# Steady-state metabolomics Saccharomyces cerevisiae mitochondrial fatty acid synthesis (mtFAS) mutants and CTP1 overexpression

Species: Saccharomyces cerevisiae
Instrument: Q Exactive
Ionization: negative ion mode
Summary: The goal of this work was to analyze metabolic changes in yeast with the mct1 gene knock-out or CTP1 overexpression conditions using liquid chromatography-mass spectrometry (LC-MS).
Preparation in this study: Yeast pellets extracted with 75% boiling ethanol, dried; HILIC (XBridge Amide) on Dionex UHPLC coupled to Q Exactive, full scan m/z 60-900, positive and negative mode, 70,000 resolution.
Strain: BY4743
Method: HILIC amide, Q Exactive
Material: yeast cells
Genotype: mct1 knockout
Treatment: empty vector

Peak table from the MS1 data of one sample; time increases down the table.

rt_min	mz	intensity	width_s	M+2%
3.42	82.030	6.8e6	2	-
3.43	134.895	9.6e6	2	-
3.43	136.892	3.0e6	2	-
3.44	82.030	6.5e6	4	-
3.47	82.041	5.1e6	2	-
3.48	141.021	3.6e6	2	-
3.51	82.030	6.2e6	2	-
3.51	82.041	5.4e6	3	-
3.51	115.031	4.7e6	12	-
3.51	205.073	4.3e6	23	-
3.51	121.028	3.6e6	4	-
3.51	107.038	3.5e6	2	-
3.51	99.020	3.3e6	5	-
3.51	106.045	3.2e6	2	-
3.53	148.063	2.9e6	19	-
3.53	124.052	1.6e7	19	-
3.53	122.036	1.4e7	3	-
3.53	82.030	7.5e6	1	-
3.53	177.078	7.2e6	58	-
3.53	81.046	5.1e6	2	-
3.53	119.062	4.7e6	70	-
3.53	164.047	4.0e6	11	-
3.53	138.068	3.8e6	74	-
3.53	152.047	2.7e6	11	-
3.53	178.062	2.6e6	55	-
3.54	136.892	1.1e7	1	-
3.54	117.056	5.3e6	5	-
3.54	114.937	3.4e6	2	-
3.55	133.052	1.3e7	1	-
3.55	82.030	6.2e6	1	-
3.55	121.028	2.4e6	1	-
3.56	87.045	4.0e6	5	-
3.59	82.030	5.8e6	1	-
3.60	90.010	1.4e7	1	-
3.60	133.052	1.2e7	2	-
3.60	146.036	1.2e7	2	-
3.60	159.031	5.5e6	2	-
3.60	108.021	4.0e6	1	-
3.60	106.045	3.6e6	1	-
3.60	107.038	3.6e6	3	-
3.60	99.020	3.2e6	1	-
3.60	121.028	3.1e6	1	-
3.62	82.030	7.0e6	2	-
3.62	133.052	1.5e7	2	-
3.62	82.041	5.8e6	2	-
3.64	168.067	9.8e6	11	-
3.64	82.041	4.0e6	1	-
3.64	85.004	3.9e6	97	-
3.64	135.895	2.8e6	1	-
3.65	136.892	7.9e6	1	-
3.66	133.052	1.0e7	3	-
3.66	82.041	5.2e6	1	-
3.71	134.895	1.6e7	2	-
3.71	136.892	5.1e6	2	-
3.72	82.041	5.1e6	3	-
3.72	106.037	2.6e6	2	-
3.73	133.052	1.5e7	6	-
3.73	82.030	6.1e6	5	-
3.73	106.045	4.3e6	2	-
3.73	141.021	3.7e6	1	-
3.77	82.041	4.8e6	2	-
3.79	133.052	1.1e7	1	-
3.81	130.046	3.0e6	6	-
3.81	117.021	3.3e6	4	-
3.81	81.046	3.1e6	4	-
3.83	124.052	1.3e7	10	-
3.83	96.057	7.3e6	5	-
3.83	82.030	6.9e6	5	-
3.83	82.041	6.1e6	4	-
3.83	81.046	3.5e6	1	-
3.83	108.040	2.6e6	3	-
3.86	136.892	1.9e7	1	-
3.86	168.067	1.0e7	2	-
3.86	135.895	7.4e6	2	-
3.86	132.868	6.9e6	2	-
3.86	150.056	5.7e6	4	-
3.86	169.834	4.8e6	1	-
3.86	167.837	3.9e6	2	-
3.86	132.901	3.2e6	2	-
3.86	153.869	3.1e6	1	-
3.87	82.041	4.4e6	2	-
3.87	106.038	4.0e6	2	-
3.87	81.046	2.8e6	4	-
3.88	136.041	3.7e6	8	-
3.92	82.030	4.6e6	2	-
3.92	81.046	2.4e6	3	-
3.92	82.041	4.4e6	4	-
3.95	82.030	3.9e6	2	-
3.96	136.892	1.2e7	1	-
3.96	135.895	5.0e6	1	-
3.96	169.834	3.5e6	1	-
3.97	106.038	5.3e6	1	-
3.97	167.837	3.0e6	1	-
3.97	82.030	4.5e6	2	-
3.97	104.026	3.4e6	2	-
3.97	108.021	3.4e6	2	-
3.97	108.040	2.5e6	1	-
3.99	92.928	2.6e6	4	-
4.00	82.030	5.3e6	2	-
4.00	82.041	4.9e6	3	-
4.00	132.868	4.3e6	1	-
4.00	107.038	3.5e6	3	-
4.00	167.837	3.0e6	2	-
4.00	134.866	2.5e6	2	-
4.00	136.892	1.1e7	1	-
4.00	135.895	4.4e6	2	-
4.00	169.834	3.4e6	2	-
4.00	135.032	2.9e6	3	-
4.01	108.021	4.2e6	3	-
4.01	121.028	2.5e6	3	-
4.02	82.041	3.7e6	1	-
4.03	106.045	3.1e6	4	-
4.04	82.041	4.2e6	2	-
4.05	92.928	3.0e6	6	-
4.06	167.837	2.4e6	2	-
4.10	136.892	1.5e7	2	-
4.10	132.868	7.2e6	1	-
4.10	169.834	4.3e6	1	-
4.10	167.837	3.3e6	1	-
4.11	82.041	5.3e6	3	-
4.11	82.030	4.4e6	2	-
4.11	108.021	3.8e6	2	-
4.11	106.045	3.4e6	4	-
4.11	104.026	3.2e6	2	-
4.11	81.046	3.0e6	22	-
4.15	82.041	4.4e6	2	-
4.15	90.010	1.6e7	3	-
4.15	147.032	6.4e6	2	-
4.15	82.030	4.1e6	6	-
4.16	141.021	2.9e6	2	-
4.16	121.028	2.8e6	3	-
4.19	192.034	9.0e6	1	-
4.19	264.055	7.3e6	1	-
4.19	153.869	6.4e6	1	-
4.19	155.866	4.1e6	2	-
4.19	411.108	3.2e6	3	-
4.19	464.278	2.5e6	2	-
4.19	135.895	9.2e6	3	-
4.19	320.081	3.6e6	2	-
4.19	344.112	3.3e6	2	-
4.19	318.065	3.2e6	3	-
4.19	268.059	2.9e6	3	-
4.20	120.021	5.9e6	1	-
4.20	170.047	4.3e6	5	-
4.20	190.074	4.1e6	52	-
4.20	117.021	3.9e6	5	-
4.20	181.052	3.2e6	5	-
4.20	199.063	3.0e6	12	-
4.20	82.041	5.4e6	3	-
4.20	159.032	5.0e6	10	-
4.20	106.045	4.3e6	3	-
4.20	132.061	2.9e6	7	-
4.20	132.868	1.8e7	2	-
4.20	169.834	1.4e7	2	-
4.20	167.837	1.3e7	2	-
4.20	192.034	1.3e7	1	-
4.20	168.067	9.2e6	1	-
4.20	171.832	7.3e6	2	-
4.20	350.101	5.9e6	1	-
4.20	150.056	5.8e6	1	-
4.20	132.901	5.0e6	2	-
4.20	114.056	4.9e6	1	-
4.20	136.864	4.9e6	2	-
4.20	197.072	3.2e6	1	-
4.20	197.022	2.8e6	2	-
4.22	82.041	4.9e6	1	-
4.22	121.028	2.6e6	4	-
4.22	94.041	2.5e6	8	-
4.23	132.040	3.5e6	5	-
4.23	144.044	2.5e6	4	-
4.24	132.868	8.3e6	2	-
4.24	82.041	4.3e6	2	-
4.25	82.030	3.5e6	2	-
4.27	175.063	1.0e7	46	-
4.27	82.041	5.4e6	1	-
4.27	239.105	4.9e6	42	-
4.27	106.045	4.1e6	4	-
4.27	108.040	2.8e6	2	-
4.27	141.021	2.7e6	2	-
4.27	119.037	2.4e6	10	-
4.30	251.079	1.6e7	4	-
4.30	136.892	1.4e7	2	-
4.30	134.865	8.2e6	3	-
4.30	167.837	7.8e6	3	-
4.30	192.034	6.8e6	4	-
4.30	135.895	5.8e6	3	-
4.30	350.101	5.2e6	1	-
4.30	153.869	5.1e6	4	-
4.30	171.832	4.4e6	3	-
4.30	344.112	3.8e6	2	23
4.30	264.055	3.7e6	1	-
4.30	411.108	3.5e6	1	-
4.36	82.041	3.9e6	1	-
4.37	132.868	1.6e7	1	-
4.37	169.834	8.7e6	1	-
4.37	167.837	8.2e6	1	-
4.37	134.865	8.1e6	1	-
4.37	350.101	4.1e6	1	-
4.37	344.112	4.0e6	1	-
4.37	136.863	3.8e6	1	-
4.37	558.314	3.5e6	15	-
4.38	90.010	1.7e7	2	-
4.38	89.015	9.7e6	2	-
4.38	120.021	6.0e6	2	-
4.38	144.044	2.5e6	2	-
4.38	198.079	1.3e7	34	-
4.38	225.090	1.2e7	48	-
4.38	183.068	8.5e6	15	-
4.38	82.041	4.8e6	4	-
4.38	203.094	2.7e6	11	-
4.38	141.021	2.4e6	2	-
4.40	134.899	3.5e6	1	-
4.41	171.832	1.2e7	1	-
4.41	192.034	1.0e7	1	-
4.41	350.101	6.6e6	1	-
4.41	168.067	3.6e6	1	-
4.41	268.059	3.4e6	1	-
4.41	411.108	2.9e6	1	-
4.41	150.056	2.8e6	2	-
4.41	556.318	1.1e7	13	-
4.44	121.028	2.4e6	2	-
4.45	123.902	8.9e6	5	-
4.45	135.895	8.8e6	2	-
4.45	173.829	5.4e6	2	-
4.45	223.798	4.3e6	2	-
4.45	138.860	3.9e6	2	-
4.45	114.937	3.2e6	12	-
4.45	137.892	3.2e6	1	-
4.45	221.801	3.2e6	2	-
4.45	125.901	2.9e6	2	-
4.45	165.906	2.8e6	3	-
4.45	225.796	2.6e6	2	-
4.45	172.843	2.4e6	2	-
4.45	174.840	2.4e6	3	-
4.46	153.869	8.7e6	2	-
4.46	155.866	6.0e6	2	-
4.46	163.909	4.1e6	3	-
4.46	344.112	6.8e6	1	-
4.46	268.059	3.9e6	3	-
4.46	318.065	2.9e6	3	-
4.46	197.072	2.8e6	2	-
4.47	506.325	2.4e6	15	-
4.48	82.041	5.4e6	3	-
4.48	107.038	3.6e6	1	-
4.48	81.046	2.8e6	4	-
4.48	144.044	2.7e6	3	-
4.50	82.041	4.2e6	1	-
4.51	82.041	4.4e6	2	-
4.53	82.030	3.3e6	4	-
4.54	136.892	1.7e7	1	-
4.54	171.832	1.5e7	1	-
4.54	136.864	1.5e7	1	-
4.54	135.895	6.6e6	1	-
4.54	173.829	3.9e6	2	-
4.54	150.056	2.7e6	2	-
4.55	117.021	4.6e6	3	-
4.55	251.105	3.7e6	43	-
4.56	82.041	3.8e6	3	-
4.58	92.928	3.0e6	17	-
4.59	82.041	3.7e6	2	-
4.59	169.834	1.9e7	2	-
4.59	167.837	1.7e7	2	-
4.59	173.829	2.5e6	4	-
4.60	344.112	5.3e6	4	-
4.60	281.089	4.4e6	4	-
4.60	268.059	3.8e6	3	-
4.62	464.278	3.1e6	5	-
4.63	156.057	7.8e6	8	-
4.63	185.083	7.4e6	2	24
4.63	82.041	4.4e6	3	-
4.63	82.030	4.0e6	3	-
4.63	197.083	3.2e6	8	-
4.63	107.038	3.1e6	2	-
4.63	131.041	3.1e6	2	-
4.63	195.068	2.9e6	8	-
4.63	81.046	2.8e6	8	-
4.63	186.079	1.7e7	13	-
4.63	173.083	9.8e6	8	-
4.63	210.079	8.2e6	13	-
4.63	169.052	7.0e6	2	-
4.63	142.041	6.1e6	2	-
4.63	224.094	3.9e6	13	-
4.63	158.056	3.2e6	2	-
4.63	130.046	3.2e6	2	-
4.63	264.100	3.0e6	8	-
4.63	172.071	2.9e6	2	-
4.64	144.044	2.8e6	2	-
4.67	82.041	5.4e6	1	-
4.67	106.045	3.9e6	2	-
4.67	268.059	2.7e6	3	-
4.68	136.892	1.8e7	1	-
4.68	136.863	1.5e7	1	-
4.68	171.832	1.3e7	1	-
4.68	135.895	7.4e6	1	33
4.68	173.829	3.3e6	2	-
4.68	223.798	2.5e6	1	-
4.68	138.860	2.5e6	1	-
4.69	82.041	3.9e6	1	-
4.72	82.041	5.4e6	2	-
4.72	82.030	4.5e6	3	-
4.73	106.045	2.4e6	1	-
4.74	82.041	4.0e6	2	-
4.75	136.892	1.7e7	2	-
4.75	171.832	1.2e7	1	-
4.75	136.863	1.1e7	1	-
4.75	135.895	6.4e6	1	29
4.75	173.829	3.3e6	2	-
4.78	90.010	1.5e7	5	-
4.78	82.041	5.1e6	2	-
4.78	106.045	3.4e6	3	-
4.78	151.063	2.5e6	11	-
4.80	89.015	8.3e6	5	-
4.80	115.031	4.1e6	5	-
4.80	82.030	3.6e6	2	-
4.80	110.036	5.4e6	10	-
4.81	136.863	1.0e7	2	-
4.81	320.081	1.0e7	2	-
4.81	228.034	5.8e6	2	-
4.81	277.119	4.7e6	2	-
4.81	383.059	4.5e6	1	-
4.81	318.065	4.1e6	2	-
4.81	184.044	2.9e6	2	-
4.82	153.869	5.5e6	3	-
4.83	173.829	3.8e6	2	-
4.83	82.030	3.2e6	2	-
4.83	99.020	3.0e6	4	-
4.83	108.040	2.5e6	4	-
4.84	171.832	1.4e7	1	-
4.84	158.046	1.4e7	2	-
4.84	135.895	9.2e6	1	33
4.84	170.024	9.1e6	1	-
4.84	172.021	3.3e6	2	-
4.84	135.971	2.6e6	3	-
4.87	82.030	3.5e6	2	-
4.88	82.041	5.1e6	3	-
4.88	121.028	2.5e6	3	-
4.90	82.030	4.8e6	2	-
4.90	82.041	4.4e6	2	-
4.90	107.038	3.7e6	3	-
4.93	82.041	3.8e6	1	-
4.93	132.868	1.2e7	1	-
4.93	136.892	9.1e6	1	-
4.93	134.865	6.9e6	1	-
4.93	187.074	3.8e6	11	-
4.95	90.010	1.7e7	3	-
4.95	134.036	1.7e7	2	-
4.95	146.036	1.5e7	2	-
4.95	122.036	1.1e7	3	-
4.95	149.047	8.2e6	3	-
4.95	155.037	6.9e6	3	-
4.95	120.021	5.9e6	3	-
4.95	159.031	5.9e6	3	-
4.95	211.074	5.6e6	3	-
4.95	182.047	5.6e6	3	-
4.95	82.041	4.9e6	1	-
4.95	82.030	4.6e6	3	-
4.95	108.021	4.1e6	3	-
4.95	117.021	4.0e6	2	-
4.95	99.020	3.2e6	3	-
4.95	81.046	3.1e6	9	-
4.95	238.085	3.1e6	3	-
4.95	132.021	2.8e6	3	-
4.95	148.063	2.8e6	38	-
4.95	212.058	2.6e6	3	-
4.95	146.047	2.4e6	9	-
4.95	147.032	6.9e6	3	-
4.95	144.021	2.7e6	2	-
4.95	97.005	2.5e6	3	-
4.97	132.868	6.8e6	2	-
4.98	82.041	4.5e6	2	-
4.98	82.030	4.3e6	1	-
4.99	90.010	1.5e7	1	-
4.99	133.041	4.2e6	2	-
4.99	131.041	3.1e6	1	-
4.99	99.020	2.9e6	2	-
4.99	121.028	2.5e6	2	-
4.99	141.021	2.4e6	1	-
5.00	82.030	4.3e6	3	-
5.01	132.868	7.6e6	1	-
5.01	134.865	4.2e6	1	-
5.03	136.892	1.0e7	1	-
5.03	134.865	9.8e6	1	-
5.03	170.024	7.1e6	2	-
5.03	136.863	4.2e6	1	-
5.03	135.895	3.7e6	2	-
5.04	685.351	3.0e6	7	-
5.06	97.005	2.6e6	2	-
5.06	133.041	4.4e6	5	-
5.06	114.937	2.5e6	3	-
5.09	134.865	1.4e7	1	-
5.09	136.892	1.3e7	1	-
5.09	134.043	7.6e6	6	-
5.09	134.042	7.4e6	2	-
5.09	136.863	6.2e6	1	-
5.09	135.895	3.7e6	1	-
5.09	134.041	3.5e6	2	-
5.10	82.030	3.9e6	3	-
5.10	133.041	3.8e6	1	-
5.10	82.041	3.4e6	3	-
5.10	97.005	2.4e6	2	-
